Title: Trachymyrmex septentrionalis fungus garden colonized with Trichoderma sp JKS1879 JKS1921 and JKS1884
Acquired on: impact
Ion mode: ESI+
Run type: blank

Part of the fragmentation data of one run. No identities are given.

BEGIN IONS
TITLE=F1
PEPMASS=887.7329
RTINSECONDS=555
887.7309 29
870.7195 11
759.6049 20
758.5970 61
757.5960 100
757.5301 10
756.6072 6
729.5957 7
631.5089 7
573.4767 11
501.3603 11
491.3311 8
337.2274 9
265.2563 6
END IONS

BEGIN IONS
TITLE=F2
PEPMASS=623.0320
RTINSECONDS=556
623.0322 88
558.0175 34
541.0106 10
540.0055 100
477.9896 35
475.9927 20
457.9832 7
455.9883 17
415.9725 14
413.9769 15
393.9704 23
351.9618 10
331.9539 14
289.9430 7
END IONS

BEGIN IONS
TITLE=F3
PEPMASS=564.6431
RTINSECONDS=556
564.6420 100
562.6139 6
327.3363 4
312.3658 2
311.3167 2
310.3102 16
300.1277 2
299.3060 2
284.3346 2
283.2866 3
282.2774 11
281.2987 3
123.1156 2
109.1036 2
END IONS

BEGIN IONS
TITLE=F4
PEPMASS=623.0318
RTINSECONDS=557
623.0333 84
558.0170 28
541.0082 12
540.0052 100
477.9893 37
475.9936 26
457.9844 7
455.9883 20
415.9729 15
413.9756 14
393.9702 25
351.9586 9
331.9540 13
289.9435 7
END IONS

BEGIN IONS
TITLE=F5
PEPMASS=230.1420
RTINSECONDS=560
230.1429 33
189.1222 5
189.0897 6
174.1332 8
173.0881 9
172.0903 24
161.0994 9
149.0893 18
149.0698 13
148.0889 100
145.0712 8
124.0887 8
120.0581 7
107.0636 14
END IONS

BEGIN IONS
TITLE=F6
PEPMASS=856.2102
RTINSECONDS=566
856.2097 100
431.0835 16
375.0775 17
361.0254 22
360.0219 17
359.0295 30
358.0668 16
357.0664 52
356.0695 38
355.0684 49
301.0533 16
300.0642 19
299.0635 31
223.0649 21
END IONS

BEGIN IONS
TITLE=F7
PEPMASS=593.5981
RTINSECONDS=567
593.5945 3
327.3358 18
311.3124 21
310.3092 100
309.3252 11
END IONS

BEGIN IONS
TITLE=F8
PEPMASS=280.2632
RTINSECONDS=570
280.2621 100
241.1302 6
228.1152 5
219.0602 9
207.1884 5
199.1269 4
196.0630 5
192.0890 5
171.1271 5
152.0656 4
126.0919 5
123.0747 4
112.0770 4
98.0683 6
END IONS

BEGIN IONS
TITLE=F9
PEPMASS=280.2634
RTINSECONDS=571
280.2627 100
240.2688 6
238.2172 5
219.0584 13
210.1732 5
201.0542 4
168.1326 5
166.1318 4
162.0300 5
149.0226 4
144.0076 5
141.0762 4
129.0717 5
98.0628 5
END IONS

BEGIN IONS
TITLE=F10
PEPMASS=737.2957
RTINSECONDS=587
735.5278 7
735.4898 6
614.5292 6
571.3956 8
570.3816 30
570.3221 5
569.3783 100
569.2963 7
458.2656 6
457.2530 27
435.2746 4
345.0842 4
190.0544 4
107.0879 4
END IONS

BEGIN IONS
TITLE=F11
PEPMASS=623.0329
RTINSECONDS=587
623.0336 77
558.0155 34
541.0096 13
540.0059 100
477.9891 40
475.9930 23
455.9875 20
415.9700 12
413.9764 19
393.9695 27
351.9631 9
331.9549 16
311.9470 8
287.9487 8
END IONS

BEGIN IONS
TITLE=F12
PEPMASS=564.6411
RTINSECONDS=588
564.6410 100
562.6259 4
562.3980 4
525.3959 2
504.9623 2
357.1438 2
312.3192 3
310.3119 10
283.2689 2
282.2828 10
282.2510 2
281.2966 2
240.2724 2
193.0476 2
END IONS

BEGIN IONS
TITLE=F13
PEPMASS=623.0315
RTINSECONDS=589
623.0335 90
558.0172 36
541.0101 14
540.0043 100
477.9880 46
475.9909 25
455.9848 25
415.9742 19
413.9736 17
393.9692 28
351.9572 10
331.9531 13
290.9295 7
289.9397 9
END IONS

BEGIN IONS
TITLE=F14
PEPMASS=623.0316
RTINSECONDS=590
623.0331 83
558.0157 37
541.0093 14
540.0052 100
477.9883 38
475.9945 25
455.9861 24
415.9716 14
413.9795 12
395.9676 6
393.9700 27
351.9626 13
331.9534 15
289.9436 7
END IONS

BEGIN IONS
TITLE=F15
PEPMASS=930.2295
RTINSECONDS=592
930.2311 100
431.0836 18
430.0861 16
373.0947 22
372.1035 19
361.0258 25
360.0311 21
359.0298 28
358.0714 23
357.0684 51
356.0703 46
355.0709 55
300.0630 19
299.0631 33
END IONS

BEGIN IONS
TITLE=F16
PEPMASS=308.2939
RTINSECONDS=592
308.2916 100
306.2780 40
268.3024 7
261.1431 7
243.0503 6
218.0580 9
209.1737 7
209.1223 6
159.8845 5
134.9954 6
124.0443 7
109.1032 12
108.0913 8
98.0645 11
END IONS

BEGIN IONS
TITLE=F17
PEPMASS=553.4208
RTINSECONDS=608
553.4225 55
551.6229 55
551.3610 8
550.6215 100
534.6080 12
300.3447 10
298.3484 9
297.3261 16
296.3322 36
282.3210 7
264.1862 5
230.0536 5
220.0704 6
171.0053 7
END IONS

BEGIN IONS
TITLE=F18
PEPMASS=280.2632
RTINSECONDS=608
280.2622 100
278.2690 7
263.1292 5
241.2805 6
240.2716 8
224.9030 6
219.1496 6
219.0586 8
120.0851 7
109.0689 7
108.0839 9
END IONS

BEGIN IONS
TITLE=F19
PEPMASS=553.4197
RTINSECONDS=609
553.4187 100
551.6288 58
550.6243 72
534.6013 15
371.2165 16
300.3250 8
298.3555 9
297.3378 10
296.3296 70
282.2770 15
268.2703 8
267.2649 15
133.9745 12
130.1625 8
END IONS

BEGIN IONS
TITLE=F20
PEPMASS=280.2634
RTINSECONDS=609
280.2616 100
240.2585 6
237.1029 7
219.0599 12
180.1399 7
END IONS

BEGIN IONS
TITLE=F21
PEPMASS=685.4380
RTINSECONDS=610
685.4306 100
683.4945 5
599.0579 5
381.2267 5
355.0709 5
309.2915 5
303.0170 5
286.9813 6
284.9801 5
257.1610 5
124.0459 6
END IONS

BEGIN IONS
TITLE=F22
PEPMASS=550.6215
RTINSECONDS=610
550.6284 100
548.6161 17
534.6014 7
371.2214 11
300.3328 7
298.3618 6
298.3125 6
297.3380 6
296.3336 66
284.3275 5
274.9995 5
267.2726 13
207.0652 6
137.9472 6
END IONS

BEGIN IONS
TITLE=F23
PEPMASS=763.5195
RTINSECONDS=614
664.3246 6
663.4501 6
607.3817 11
551.3360 9
495.2651 9
241.0998 5
102.1310 11
102.0762 7
101.0735 100
101.0527 6
100.1130 23
99.0736 6
98.0749 16
97.0844 6
END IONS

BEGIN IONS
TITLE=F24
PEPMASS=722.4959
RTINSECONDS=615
686.4403 6
685.4348 100
664.4507 4
663.4559 8
608.3932 6
607.3900 14
552.3299 7
551.3286 20
496.2680 5
495.2659 18
439.1995 4
END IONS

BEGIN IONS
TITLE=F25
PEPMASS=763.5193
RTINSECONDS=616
664.3068 5
663.4515 8
607.3837 7
551.3352 5
507.9796 5
496.2604 4
495.2628 7
167.0598 6
102.1283 11
102.0739 6
101.0745 100
100.1146 5
98.0721 10
97.1058 5
END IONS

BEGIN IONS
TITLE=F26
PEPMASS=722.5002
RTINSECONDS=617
686.4354 7
685.4365 100
664.4537 3
663.4480 3
608.3914 5
607.3957 9
551.3259 15
496.2721 7
495.2675 24
439.1966 3
END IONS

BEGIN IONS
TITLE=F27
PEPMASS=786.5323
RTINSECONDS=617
771.6050 4
607.3802 8
560.9985 4
557.9848 5
553.4395 5
551.3215 12
495.2670 9
296.1033 4
184.0762 15
151.0369 4
128.0812 4
126.0817 5
125.0892 12
124.0895 100
END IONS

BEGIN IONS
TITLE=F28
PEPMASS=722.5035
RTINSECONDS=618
719.4461 5
686.4390 10
685.4325 100
663.4438 4
607.3965 20
552.3409 4
551.3408 18
496.2688 6
495.2613 18
495.2020 4
439.2043 7
433.2227 4
387.2104 4
177.1658 4
END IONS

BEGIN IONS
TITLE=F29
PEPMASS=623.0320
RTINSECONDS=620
623.0323 73
558.0122 31
541.0070 18
540.0051 100
477.9875 40
475.9953 28
455.9891 18
415.9735 14
413.9787 15
393.9708 23
353.9568 8
351.9576 18
331.9510 21
269.9374 10
END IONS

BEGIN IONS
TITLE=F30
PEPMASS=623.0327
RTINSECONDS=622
623.0290 82
558.0234 24
541.0081 16
540.0058 100
477.9881 29
475.9929 34
457.9841 17
455.9829 11
415.9706 20
413.9784 15
393.9669 20
351.9614 10
331.9548 12
269.9394 7
END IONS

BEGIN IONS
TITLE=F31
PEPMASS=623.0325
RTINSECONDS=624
623.0292 100
560.5170 12
559.5112 22
558.0163 31
541.0026 15
540.0071 95
477.9857 33
475.9940 11
457.9839 12
455.9787 14
415.9711 20
413.9792 14
393.9691 21
269.9330 11
END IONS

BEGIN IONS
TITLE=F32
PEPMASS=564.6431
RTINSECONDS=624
564.6414 100
562.5195 21
561.5209 48
561.3937 2
560.5143 4
362.3972 2
312.3646 2
310.3108 3
284.3311 3
283.2847 3
282.2761 6
281.2973 3
253.0634 2
243.0617 2
END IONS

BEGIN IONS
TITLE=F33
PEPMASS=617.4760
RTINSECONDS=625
561.5197 8
560.5191 34
559.5193 100
558.0214 5
539.9980 9
477.9956 4
475.9952 5
413.9621 4
391.1856 6
371.1765 5
279.0991 4
248.9269 4
229.0323 4
100.0018 5
END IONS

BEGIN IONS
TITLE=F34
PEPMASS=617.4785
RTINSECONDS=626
615.5685 23
561.5274 9
560.5215 39
559.5140 100
540.0089 11
475.9903 11
414.9857 7
393.9777 10
364.9981 7
244.0634 7
222.9684 8
189.0952 8
188.0196 8
122.0004 8
END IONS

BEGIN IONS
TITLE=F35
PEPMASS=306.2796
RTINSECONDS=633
306.2781 100
304.3009 37
304.2305 12
280.3024 13
261.1102 10
225.0800 21
212.2349 15
166.1271 11
162.0931 10
154.1241 11
153.0987 11
98.0590 12
END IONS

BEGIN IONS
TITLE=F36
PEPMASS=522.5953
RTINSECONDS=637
522.5953 100
461.1856 5
394.4514 5
328.3529 6
318.1895 5
271.1478 5
270.3077 8
216.0943 5
207.0385 5
204.0313 5
189.0002 6
184.8894 5
146.9112 5
122.0769 5
END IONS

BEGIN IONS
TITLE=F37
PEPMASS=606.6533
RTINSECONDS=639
606.6544 100
590.6508 10
545.4531 6
505.4667 8
472.2125 8
268.3000 7
268.2741 6
239.0948 7
237.1095 6
233.0105 6
180.0787 8
169.0894 6
130.9369 6
117.9615 7
END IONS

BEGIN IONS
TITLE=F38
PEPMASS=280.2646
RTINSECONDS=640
280.2625 100
219.0594 11
191.0865 6
188.0809 5
170.1876 5
151.1549 8
150.0654 5
126.0920 8
117.0725 5
105.0729 9
END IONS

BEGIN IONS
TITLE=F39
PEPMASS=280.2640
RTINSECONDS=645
280.2615 100
240.2722 4
219.0591 5
218.1064 4
212.1116 6
210.1250 6
201.0521 11
117.0749 5
98.0626 4
END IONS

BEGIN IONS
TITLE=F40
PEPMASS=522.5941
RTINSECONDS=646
522.5925 100
520.5814 9
519.3583 5
506.5691 4
394.4706 5
347.2972 4
345.0027 5
300.3244 5
284.3265 8
261.0813 4
224.0096 4
155.1245 6
155.1016 4
136.0970 6
END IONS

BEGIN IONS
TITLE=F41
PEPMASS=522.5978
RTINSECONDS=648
522.5920 100
520.5761 6
437.1927 5
298.3496 5
284.3284 7
241.0582 6
229.0801 6
207.0364 5
193.0871 5
189.0599 5
184.9785 8
157.1838 5
156.1580 4
117.9608 5
END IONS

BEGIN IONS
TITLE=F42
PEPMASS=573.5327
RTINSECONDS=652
573.5311 100
572.0225 6
489.1419 6
383.0160 6
353.1879 5
317.2304 6
272.9763 5
271.3155 5
229.0469 7
205.0889 5
188.1156 5
184.0290 5
182.0867 6
176.0693 5
END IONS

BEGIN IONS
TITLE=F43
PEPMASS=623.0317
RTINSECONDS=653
623.0335 100
558.0204 30
540.0073 98
477.9879 68
476.9886 16
475.9922 42
455.9846 19
415.9683 16
413.9873 11
393.9763 9
371.9690 9
352.9384 11
329.9594 9
289.9436 15
END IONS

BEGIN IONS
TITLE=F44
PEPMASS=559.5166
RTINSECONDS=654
559.5155 100
491.4619 4
396.9418 4
380.2034 4
345.1308 4
293.1296 5
288.7162 4
273.1597 3
227.0897 4
207.1432 4
201.0092 5
190.9588 4
158.9624 6
140.0763 4
END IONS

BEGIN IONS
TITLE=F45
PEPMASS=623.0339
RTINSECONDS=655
623.0326 62
558.0170 24
541.0052 8
540.0072 100
477.9876 23
475.9925 17
455.9868 22
415.9655 17
413.9754 16
393.9672 26
353.9598 8
351.9616 14
331.9532 15
289.9453 19
END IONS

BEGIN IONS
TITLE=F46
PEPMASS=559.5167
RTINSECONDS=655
559.5156 100
557.4345 6
426.9912 6
418.3673 6
360.2525 6
354.9857 7
244.1838 7
227.0364 5
217.0450 6
213.0563 5
207.1000 7
193.9927 6
184.8905 7
158.9680 6
END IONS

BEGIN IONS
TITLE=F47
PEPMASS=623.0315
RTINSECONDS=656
623.0325 100
621.4247 15
558.0168 33
541.0128 25
540.0062 86
477.9877 63
475.9914 43
455.9876 36
415.9711 29
413.9764 19
393.9780 29
353.9538 18
331.9516 29
289.9410 17
END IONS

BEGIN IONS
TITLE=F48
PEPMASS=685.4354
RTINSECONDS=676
685.4362 100
591.3688 5
560.2805 5
469.2372 5
447.2311 4
340.1513 4
247.1156 5
203.1775 5
189.0063 5
188.9806 6
179.0650 5
177.0648 4
175.0376 4
123.1191 5
END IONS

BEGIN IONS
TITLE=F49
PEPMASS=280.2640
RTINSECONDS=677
280.2623 100
240.2667 7
220.0561 5
219.0553 15
185.0961 8
158.0705 7
98.0618 9
END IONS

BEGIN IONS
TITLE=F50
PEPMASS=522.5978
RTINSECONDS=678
522.5947 100
519.2518 5
445.1313 6
384.2464 5
354.9614 6
354.4012 6
328.3529 27
311.1148 5
303.0715 6
270.3191 9
249.0097 5
247.2592 6
211.1038 5
159.0039 5
END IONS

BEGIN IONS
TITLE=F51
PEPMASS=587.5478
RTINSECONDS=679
587.5455 100
546.2849 5
520.2741 4
436.9810 6
385.1435 5
381.0891 4
317.1671 5
313.1399 5
311.1883 5
296.3067 4
223.0873 6
205.1047 6
140.0701 5
123.0731 6
END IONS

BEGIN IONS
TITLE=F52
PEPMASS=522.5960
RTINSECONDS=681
522.5947 100
459.3344 4
328.3569 16
316.1668 4
291.2303 4
287.3092 4
273.0760 4
270.3134 5
265.1375 4
245.0777 6
244.1255 6
195.1179 4
172.9819 4
104.9946 4
END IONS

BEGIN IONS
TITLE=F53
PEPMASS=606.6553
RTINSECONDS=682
606.6542 100
604.4200 8
327.3755 8
327.3366 27
310.3076 38
299.3078 16
282.2771 42
281.2920 13
275.1086 7
267.2686 9
261.1534 6
203.0266 8
197.0496 6
104.9947 6
END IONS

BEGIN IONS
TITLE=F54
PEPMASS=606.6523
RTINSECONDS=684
606.6528 73
585.9991 7
565.5760 8
444.2414 6
327.3350 58
323.3328 14
310.3100 78
309.3266 22
299.3091 44
282.2772 100
281.2946 24
182.0954 5
146.0033 7
109.1047 6
END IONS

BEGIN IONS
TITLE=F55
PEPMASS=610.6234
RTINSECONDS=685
608.6651 9
607.6646 6
566.5677 4
565.5614 13
328.3388 9
327.3351 38
311.3134 25
310.3106 93
309.3249 23
300.3044 6
299.3039 40
283.2804 20
282.2787 100
281.2929 27
END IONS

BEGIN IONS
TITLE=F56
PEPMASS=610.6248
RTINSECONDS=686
608.6735 9
607.6566 4
566.5706 6
565.5700 10
328.3335 8
327.3364 42
311.3129 21
310.3095 98
309.3249 26
300.3052 9
299.3040 41
283.2804 22
282.2784 100
281.2958 20
END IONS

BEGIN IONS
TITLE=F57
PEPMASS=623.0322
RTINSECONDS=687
623.0320 90
558.0130 43
541.0201 16
540.0046 100
477.9895 43
475.9891 30
455.9877 14
415.9724 15
393.9658 26
351.9588 17
291.9469 15
290.0077 14
289.9402 15
125.9912 14
END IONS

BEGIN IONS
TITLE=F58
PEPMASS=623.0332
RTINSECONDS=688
623.0351 63
558.0178 63
540.0076 100
539.9586 13
478.9819 20
477.9843 70
475.9969 26
455.9963 30
415.9706 24
413.9781 33
393.9636 26
371.9785 19
353.9555 13
289.9429 12
END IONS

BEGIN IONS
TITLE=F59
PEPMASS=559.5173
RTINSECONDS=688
559.5148 100
557.4392 6
513.9492 5
303.1166 5
255.1270 6
248.0354 5
201.0426 7
109.0528 6
END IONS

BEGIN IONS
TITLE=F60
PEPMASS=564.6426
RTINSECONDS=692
564.6422 100
562.6351 3
327.3359 6
311.3091 12
310.3104 56
309.3239 8
300.3098 2
299.3051 16
283.2801 12
282.2787 62
281.2988 6
256.2870 2
END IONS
